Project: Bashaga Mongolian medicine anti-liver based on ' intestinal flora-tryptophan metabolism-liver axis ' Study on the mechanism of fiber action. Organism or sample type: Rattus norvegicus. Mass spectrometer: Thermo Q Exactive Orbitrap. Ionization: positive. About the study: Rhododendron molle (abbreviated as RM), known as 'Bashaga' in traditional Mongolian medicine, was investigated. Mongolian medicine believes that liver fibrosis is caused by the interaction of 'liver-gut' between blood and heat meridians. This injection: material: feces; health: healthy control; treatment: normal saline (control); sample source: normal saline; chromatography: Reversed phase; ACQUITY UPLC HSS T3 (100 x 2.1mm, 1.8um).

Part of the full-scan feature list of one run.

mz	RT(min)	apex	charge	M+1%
897.539	9.79	3.2e5	-	-
834.481	9.79	2.5e5	-	-
870.571	9.83	2.0e6	-	-
423.290	9.83	1.3e6	-	-
914.597	9.83	1.2e6	2	105
200.228	9.83	1.1e6	-	-
895.061	9.83	8.9e5	-	-
632.070	9.83	8.5e5	3	72
769.510	9.83	7.5e5	2	71
646.745	9.83	6.0e5	-	-
645.094	9.83	6.0e5	3	96
539.367	9.83	5.3e5	-	-
659.769	9.83	5.1e5	3	110
853.512	9.83	5.1e5	-	-
958.623	9.83	4.9e5	1	68
442.302	9.83	4.9e5	-	-
828.049	9.83	4.4e5	-	-
749.975	9.83	4.0e5	2	79
295.227	9.83	3.8e5	-	-
676.430	9.83	3.6e5	3	67
981.138	9.83	3.5e5	-	-
662.089	9.83	3.5e5	-	-
961.100	9.83	3.5e5	2	88
875.525	9.83	3.5e5	2	103
816.516	9.83	3.3e5	-	-
748.500	9.83	2.8e5	-	-
705.949	9.83	2.5e5	-	-
896.564	9.83	2.3e5	-	-
772.992	9.83	2.0e5	-	-
443.808	9.83	1.7e5	-	-
848.558	9.87	2.1e6	2	96
892.584	9.87	1.6e6	2	106
427.303	9.87	1.5e6	-	-
443.298	9.87	1.4e6	-	-
917.074	9.87	7.4e5	2	114
617.729	9.87	6.5e5	-	-
385.347	9.87	6.2e5	-	-
630.418	9.87	6.0e5	3	94
286.906	9.87	3.7e5	-	-
703.472	9.87	3.6e5	2	64
201.235	9.87	3.5e5	-	-
352.321	9.87	3.5e5	-	-
256.264	9.87	3.2e5	-	-
634.056	9.87	3.2e5	-	-
604.706	9.87	2.5e5	-	-
291.232	9.90	1.2e6	-	-
165.091	9.90	5.6e5	-	-
615.743	9.90	3.7e5	3	172
871.072	9.94	1.8e6	1	21
399.272	9.94	1.8e6	-	-
873.048	9.94	1.6e6	2	67
423.326	9.94	1.5e6	-	-
829.022	9.94	1.4e6	2	99
851.035	9.94	1.3e6	2	128
895.563	9.94	9.4e5	2	68
854.013	9.94	4.8e5	-	-
647.080	9.94	4.4e5	3	96
601.067	9.94	3.9e5	3	72
928.620	9.94	3.6e5	-	-
618.063	9.94	3.5e5	-	-
730.531	9.94	3.5e5	-	-
894.088	9.94	3.2e5	-	-
619.047	9.94	2.9e5	3	84
681.458	9.94	2.9e5	-	-
876.529	9.94	2.8e5	-	-
443.315	9.98	1.6e6	-	-
497.360	9.98	1.6e6	-	-
442.308	9.98	1.5e6	-	-
464.290	9.98	1.5e6	-	-
457.368	9.98	9.5e5	-	-
871.574	9.98	9.2e5	-	-
455.350	9.98	7.8e5	-	-
425.305	9.98	7.4e5	-	-
617.395	9.98	5.9e5	-	-
191.107	9.98	5.7e5	-	-
832.001	9.98	5.4e5	-	-
151.076	9.98	4.1e5	-	-
806.035	9.98	3.8e5	-	-
604.371	9.98	3.5e5	-	-
588.044	9.98	2.8e5	-	-
589.695	9.98	2.7e5	-	-
381.352	9.98	2.2e5	-	-
314.306	10.01	1.7e6	-	-
479.277	10.01	4.4e5	-	-
325.938	10.01	2.7e5	-	-
350.290	10.05	1.3e6	-	-
355.246	10.05	1.1e6	-	-
333.264	10.05	5.4e5	-	-
763.986	10.05	5.2e5	-	-
602.719	10.05	4.1e5	3	104
786.500	10.05	2.8e5	1	61
283.264	10.05	1.9e5	-	-
409.347	10.08	2.1e6	1	32
782.518	10.08	2.1e6	2	75
427.358	10.08	1.7e6	-	-
760.505	10.08	1.6e6	2	97
807.009	10.08	1.6e6	2	78
446.265	10.08	1.5e6	2	65
784.996	10.08	1.4e6	2	82
763.485	10.08	1.2e6	-	-
451.319	10.08	8.0e5	-	-
831.499	10.08	6.6e5	1	42
765.962	10.08	5.5e5	-	-
490.309	10.08	4.0e5	-	-
891.521	10.08	3.9e5	-	-
719.960	10.08	3.2e5	2	59
784.022	10.08	3.1e5	-	-
243.003	10.08	2.5e5	-	-
830.527	10.08	2.5e5	-	-
774.005	10.08	2.0e5	-	-
425.342	10.12	1.9e6	-	-
443.352	10.12	1.3e6	-	-
707.545	10.12	9.4e5	-	-
336.290	10.12	7.9e5	-	-
429.337	10.12	7.9e5	-	-
407.331	10.12	7.6e5	-	-
809.486	10.12	6.3e5	2	85
743.447	10.12	5.0e5	2	100
470.335	10.12	5.0e5	-	-
309.279	10.12	4.1e5	-	-
133.033	10.12	3.2e5	-	-
695.468	10.12	3.1e5	-	-
787.474	10.16	6.6e5	2	81
440.289	10.16	6.3e5	-	-
443.808	10.16	2.4e5	-	-
441.832	10.16	2.0e5	-	-
193.007	10.16	2.0e5	-	-
738.492	10.19	1.4e6	2	99
740.969	10.19	1.4e6	2	55
429.373	10.19	1.4e6	1	32
716.479	10.19	1.3e6	2	82
762.983	10.19	1.2e6	-	-
718.956	10.19	1.1e6	2	66
303.232	10.19	1.0e6	-	-
805.534	10.19	1.0e6	-	-
596.401	10.19	9.9e5	2	72
783.521	10.19	9.9e5	-	-
284.911	10.19	9.1e5	-	-
785.999	10.19	7.8e5	-	-
765.460	10.19	7.1e5	-	-
761.509	10.19	6.3e5	-	-
469.329	10.19	5.6e5	-	-
130.164	10.19	5.4e5	-	-
672.453	10.19	5.1e5	2	72
721.434	10.19	4.9e5	2	95
504.441	10.19	4.0e5	-	-
208.016	10.19	2.6e5	-	-
111.024	10.19	2.2e5	-	-
162.907	10.19	2.1e5	-	-
359.202	10.19	2.1e5	-	-
605.424	10.19	2.1e5	-	-
143.981	10.23	1.9e6	-	-
158.986	10.23	1.5e6	-	-
574.388	10.23	1.2e6	-	-
115.965	10.23	1.0e6	-	-
201.976	10.23	9.9e5	-	-
576.865	10.23	9.7e5	-	-
694.465	10.23	8.9e5	2	72
142.984	10.23	6.7e5	-	-
697.445	10.23	4.9e5	-	-
675.432	10.23	4.5e5	-	-
208.021	10.23	3.6e5	-	-
201.233	10.23	2.9e5	-	-
821.603	10.23	2.8e5	-	-
100.014	10.23	2.8e5	-	-
360.228	10.23	2.7e5	-	-
764.486	10.23	2.4e5	-	-
125.964	10.23	2.1e5	-	-
716.443	10.23	2.0e5	-	-
316.183	10.23	1.9e5	-	-
109.522	10.26	1.9e6	-	-
100.511	10.26	1.5e6	-	-
552.375	10.26	1.3e6	2	62
121.024	10.26	9.7e5	-	-
554.852	10.26	9.5e5	2	60
114.017	10.26	7.8e5	-	-
378.334	10.26	6.5e5	-	-
180.990	10.26	5.0e5	-	-
108.518	10.26	4.8e5	-	-
425.305	10.26	4.6e5	-	-
157.989	10.26	3.4e5	-	-
184.014	10.26	2.5e5	-	-
120.528	10.26	2.3e5	-	-
313.274	10.30	1.8e6	-	-
530.362	10.30	9.5e5	-	-
463.282	10.30	8.7e5	-	-
427.318	10.30	7.7e5	-	-
532.840	10.30	7.6e5	2	68
191.107	10.30	5.9e5	-	-
650.439	10.30	5.1e5	2	49
171.993	10.30	3.6e5	-	-
112.517	10.30	3.1e5	-	-
134.530	10.30	2.5e5	-	-
383.331	10.30	2.3e5	-	-
196.017	10.33	2.0e6	-	-
152.995	10.33	1.7e6	-	-
217.195	10.33	1.5e6	-	-
123.079	10.33	1.4e6	-	-
132.035	10.33	1.4e6	-	-
127.039	10.33	1.2e6	-	-
723.387	10.33	1.1e6	-	-
340.321	10.33	1.1e6	-	-
125.091	10.33	1.0e6	-	-
153.011	10.33	1.0e6	-	-
153.994	10.33	9.6e5	-	-
128.951	10.33	8.9e5	-	-
111.985	10.33	7.5e5	-	-
721.388	10.33	7.1e5	-	-
674.930	10.33	6.6e5	-	-
696.943	10.33	6.5e5	-	-
510.826	10.33	6.2e5	-	-
175.148	10.33	6.1e5	-	-
155.991	10.33	5.6e5	-	-
177.164	10.33	5.5e5	-	-
145.981	10.33	5.4e5	-	-
203.180	10.33	4.7e5	-	-
998.662	10.33	4.5e5	-	-
130.967	10.33	4.0e5	-	-
306.279	10.33	4.0e5	-	-
117.960	10.33	3.9e5	-	-
100.957	10.33	3.9e5	-	-
111.969	10.33	3.5e5	-	-
167.982	10.33	3.4e5	-	-
137.988	10.33	3.3e5	-	-
628.426	10.33	3.1e5	-	-
147.117	10.33	2.4e5	-	-
143.959	10.33	2.4e5	-	-
101.509	10.33	2.2e5	-	-
385.257	10.33	2.1e5	-	-
120.026	10.37	2.0e6	-	-
475.286	10.37	1.9e6	2	57
112.520	10.37	1.8e6	-	-
209.013	10.37	1.8e6	-	-
223.989	10.37	1.7e6	-	-
200.228	10.37	1.5e6	-	-
305.248	10.37	1.5e6	-	-
111.519	10.37	1.3e6	-	-
954.636	10.37	1.0e6	1	54
915.565	10.37	8.5e5	1	77
428.317	10.37	7.9e5	-	-
178.991	10.37	7.5e5	-	-
130.154	10.37	6.0e5	-	-
429.319	10.37	5.0e5	-	-
203.022	10.37	4.6e5	-	-
108.023	10.37	4.5e5	-	-
211.011	10.37	4.2e5	-	-
111.017	10.37	4.2e5	-	-
198.017	10.37	4.1e5	-	-
167.986	10.37	3.4e5	-	-
112.967	10.37	3.3e5	-	-
699.420	10.37	3.2e5	-	-
161.133	10.37	3.1e5	-	-
658.474	10.37	2.7e5	-	-
160.984	10.37	2.7e5	-	-
385.293	10.37	2.6e5	-	-
571.381	10.37	2.5e5	-	-
149.133	10.37	2.4e5	-	-
185.984	10.37	2.1e5	-	-
186.222	10.37	2.0e5	-	-
211.004	10.37	2.0e5	-	-
866.583	10.41	1.7e6	1	33
476.290	10.41	1.5e6	-	-
312.677	10.41	1.4e6	-	-
439.320	10.41	1.3e6	-	-
347.139	10.41	1.3e6	-	-
910.610	10.41	1.3e6	-	-
481.293	10.41	1.2e6	-	-
133.530	10.41	1.0e6	-	-
871.538	10.41	8.3e5	-	-
663.480	10.41	5.1e5	-	-
485.324	10.41	4.3e5	-	-
457.350	10.41	3.8e5	-	-
113.519	10.41	3.4e5	-	-
498.328	10.41	3.4e5	-	-
949.562	10.41	3.3e5	-	-
775.437	10.41	3.1e5	-	-
747.443	10.41	2.8e5	-	-
781.528	10.41	2.7e5	-	-
457.331	10.41	2.4e5	-	-
822.557	10.44	9.7e5	-	-
189.164	10.44	7.0e5	-	-
165.991	10.44	6.9e5	-	-
431.352	10.44	5.8e5	-	-
133.033	10.44	5.6e5	-	-
181.988	10.44	5.3e5	-	-
510.363	10.44	4.4e5	-	-
600.417	10.44	4.4e5	-	-
185.008	10.44	4.0e5	-	-
523.372	10.44	3.6e5	-	-
111.017	10.44	3.4e5	-	-
195.994	10.44	2.9e5	-	-
166.983	10.44	2.3e5	-	-
199.976	10.44	2.2e5	-	-
288.217	10.44	1.8e5	-	-
455.350	10.48	1.7e6	-	-
565.411	10.48	1.3e6	-	-
783.487	10.48	7.7e5	-	-
110.519	10.48	7.1e5	-	-
827.512	10.48	6.8e5	-	-
587.426	10.48	6.7e5	-	-
778.531	10.48	6.3e5	-	-
473.362	10.48	5.7e5	-	-
140.986	10.48	5.1e5	-	-
501.358	10.48	4.6e5	-	-
441.331	10.48	3.6e5	-	-
514.342	10.48	3.1e5	-	-
670.364	10.48	2.5e5	-	-
224.988	10.48	2.2e5	-	-
455.314	10.51	1.6e6	-	-
543.398	10.51	1.5e6	-	-
333.240	10.51	1.2e6	-	-
110.521	10.51	8.7e5	-	-
914.641	10.51	8.1e5	-	-
735.503	10.51	8.1e5	-	-
629.440	10.51	7.8e5	1	52
629.476	10.51	7.6e5	-	-
330.264	10.51	7.3e5	-	-
274.274	10.51	6.9e5	-	-
734.505	10.51	5.9e5	-	-
471.345	10.51	5.5e5	-	-
600.359	10.51	5.2e5	-	-
739.461	10.51	4.9e5	-	-
484.275	10.51	4.7e5	-	-
193.159	10.51	4.6e5	-	-
658.401	10.51	3.8e5	-	-
611.466	10.51	3.8e5	-	-
493.254	10.51	3.7e5	-	-
354.932	10.51	3.5e5	-	-
512.380	10.51	2.6e5	-	-
716.442	10.51	2.3e5	-	-
263.237	10.55	1.3e6	-	-
613.444	10.55	1.2e6	1	60
141.959	10.55	1.1e6	-	-
140.996	10.55	9.8e5	-	-
631.455	10.55	9.3e5	-	-
661.465	10.55	8.7e5	1	47
870.615	10.55	8.3e5	-	-
376.194	10.55	8.3e5	-	-
281.248	10.55	7.0e5	-	-
335.167	10.55	6.8e5	-	-
616.464	10.55	5.9e5	-	-
188.001	10.55	5.8e5	-	-
659.450	10.55	5.1e5	-	-
573.452	10.55	5.1e5	-	-
445.277	10.55	3.6e5	-	-
295.227	10.55	2.9e5	-	-
184.018	10.55	2.9e5	-	-
432.769	10.55	2.8e5	-	-
896.630	10.55	2.5e5	-	-
159.969	10.55	2.1e5	-	-
479.314	10.59	1.6e6	-	-
633.470	10.59	1.4e6	1	43
826.589	10.59	1.2e6	1	54
523.862	10.59	1.2e6	-	-
248.140	10.59	9.0e5	-	-
122.072	10.59	8.8e5	-	-
643.455	10.59	8.5e5	-	-
707.546	10.59	7.3e5	-	-
545.383	10.59	6.7e5	-	-
665.497	10.59	6.4e5	-	-
398.242	10.59	6.4e5	-	-
142.991	10.59	5.8e5	-	-
661.407	10.59	5.7e5	-	-
645.469	10.59	5.6e5	-	-
729.527	10.59	5.6e5	-	-
631.490	10.59	5.1e5	1	57
224.012	10.59	4.7e5	-	-
371.241	10.59	4.6e5	-	-
611.429	10.59	4.4e5	-	-
406.330	10.59	3.9e5	-	-
465.165	10.59	3.9e5	-	-
591.335	10.59	3.5e5	-	-
188.979	10.59	3.1e5	-	-
324.202	10.59	3.1e5	-	-
641.474	10.59	3.0e5	-	-
172.957	10.59	2.9e5	-	-
470.276	10.59	2.5e5	-	-
717.396	10.59	2.2e5	-	-
174.957	10.59	2.1e5	-	-
514.323	10.59	2.0e5	-	-
473.309	10.59	1.9e5	-	-
483.345	10.59	1.7e5	-	-
200.228	10.62	1.9e6	-	-
357.279	10.62	1.5e6	-	-
782.563	10.62	1.3e6	1	55
293.248	10.62	1.2e6	-	-
226.012	10.62	1.2e6	-	-
513.338	10.62	1.2e6	-	-
130.534	10.62	1.1e6	-	-
479.350	10.62	1.1e6	-	-
504.307	10.62	1.0e6	2	65
453.334	10.62	9.0e5	-	-
542.317	10.62	6.6e5	-	-
182.018	10.62	6.5e5	-	-
473.345	10.62	5.8e5	-	-
454.338	10.62	5.3e5	-	-
457.368	10.62	4.4e5	-	-
374.727	10.62	4.3e5	-	-
852.605	10.62	4.3e5	-	-
228.008	10.62	4.2e5	-	-
